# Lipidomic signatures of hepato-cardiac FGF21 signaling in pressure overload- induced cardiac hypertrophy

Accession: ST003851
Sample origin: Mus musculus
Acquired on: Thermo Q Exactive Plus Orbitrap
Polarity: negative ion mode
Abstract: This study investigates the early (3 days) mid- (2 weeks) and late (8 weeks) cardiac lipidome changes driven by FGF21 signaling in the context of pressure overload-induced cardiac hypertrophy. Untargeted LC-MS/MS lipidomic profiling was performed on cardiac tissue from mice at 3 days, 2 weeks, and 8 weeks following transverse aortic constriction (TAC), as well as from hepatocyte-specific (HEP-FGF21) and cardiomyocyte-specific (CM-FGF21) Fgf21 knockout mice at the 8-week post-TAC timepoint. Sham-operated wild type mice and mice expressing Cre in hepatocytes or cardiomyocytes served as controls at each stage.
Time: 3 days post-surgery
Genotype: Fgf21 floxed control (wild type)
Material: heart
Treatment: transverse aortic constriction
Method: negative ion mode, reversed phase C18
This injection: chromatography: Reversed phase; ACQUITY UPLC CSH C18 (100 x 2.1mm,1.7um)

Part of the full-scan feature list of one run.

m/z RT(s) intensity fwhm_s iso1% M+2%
631.042 385 7.8e4 11 - -
918.548 385 2.3e5 15 - -
159.893 385 1.2e5 18 - -
183.006 385 8.3e4 84 - -
867.551 386 2.9e5 16 41 -
792.545 386 2.9e5 4 - -
834.568 386 2.7e5 11 - -
797.535 386 1.7e5 9 - -
160.891 386 1.4e5 14 - -
156.893 386 1.4e5 8 - -
162.892 387 2.5e5 16 - -
849.750 387 2.2e5 6 - -
190.887 387 1.2e5 12 - -
998.491 387 2.4e5 21 - -
791.517 387 2.2e5 8 - -
164.894 387 1.1e5 6 - -
851.379 388 2.0e5 5 - -
808.552 388 1.7e5 9 - -
305.023 388 1.1e5 9 - -
849.739 389 1.3e5 7 - -
158.891 389 9.2e4 7 - -
212.518 389 8.4e4 5 - -
240.990 389 6.9e4 25 - -
202.939 390 1.7e5 10 - -
792.532 391 3.0e5 9 - -
173.925 391 2.4e5 14 - -
918.445 391 2.6e5 7 - -
204.939 391 2.1e5 15 - -
333.018 391 1.6e5 4 - -
921.445 391 1.6e5 5 - -
1000.493 392 2.2e5 29 - -
321.018 392 9.6e4 4 - -
607.023 392 8.4e4 9 - -
814.561 393 3.1e5 15 - -
477.018 393 7.5e4 17 - -
185.002 393 1.1e5 7 - -
335.014 393 6.2e4 3 - -
732.498 394 1.6e5 11 - -
529.031 394 1.2e5 11 - -
800.544 394 1.0e5 5 - -
267.006 394 9.4e4 5 - -
717.507 394 8.6e4 7 - -
215.013 394 8.3e4 19 - -
639.030 394 8.3e4 8 - -
543.046 394 8.0e4 9 - -
601.031 394 7.6e4 22 - -
475.022 394 7.5e4 4 - -
228.992 394 7.1e4 8 - -
613.031 394 7.0e4 17 - -
501.037 395 1.2e5 23 - -
919.552 395 9.5e4 9 - -
297.163 395 9.2e4 13 - -
527.015 395 8.6e4 7 - -
223.019 395 8.0e4 17 - -
583.040 395 7.8e4 5 - -
575.053 395 7.6e4 7 - -
164.996 395 7.5e4 23 - -
461.044 395 6.9e4 15 - -
233.004 395 1.8e5 31 - -
798.530 395 1.1e5 8 - -
319.003 395 1.1e5 9 - -
447.028 395 1.1e5 26 - -
649.070 395 8.1e4 5 - -
527.052 395 6.9e4 4 - -
298.996 395 6.8e4 22 - -
817.550 396 1.0e5 8 - -
401.006 396 9.9e4 25 - -
154.991 396 7.8e4 25 - -
453.019 396 7.8e4 24 - -
207.004 396 6.8e4 20 - -
790.518 397 1.3e5 5 - -
218.988 397 1.2e5 14 - -
289.012 397 9.3e4 11 - -
235.000 397 8.9e4 26 - -
257.005 397 8.8e4 21 - -
531.027 397 6.8e4 15 - -
329.005 397 6.7e4 5 - -
753.539 397 6.7e4 4 - -
187.097 397 6.4e4 23 - -
567.028 397 6.4e4 12 - -
268.986 397 6.2e4 22 - -
822.567 397 2.0e5 9 45 -
716.504 397 1.8e5 7 - -
815.565 397 1.6e5 17 - -
778.539 397 1.4e5 11 55 -
789.529 397 1.3e5 9 - -
383.016 397 1.1e5 13 - -
559.021 397 8.8e4 26 - -
519.027 397 8.5e4 22 - -
245.004 397 8.4e4 7 - -
593.044 397 8.3e4 22 - -
158.892 397 8.0e4 18 - -
619.021 397 7.9e4 24 - -
204.989 397 7.4e4 23 - -
661.032 397 7.1e4 22 - -
465.055 397 6.6e4 12 - -
541.051 397 6.4e4 11 - -
874.562 398 1.7e5 18 - -
533.043 398 9.3e4 24 - -
577.032 398 8.6e4 23 - -
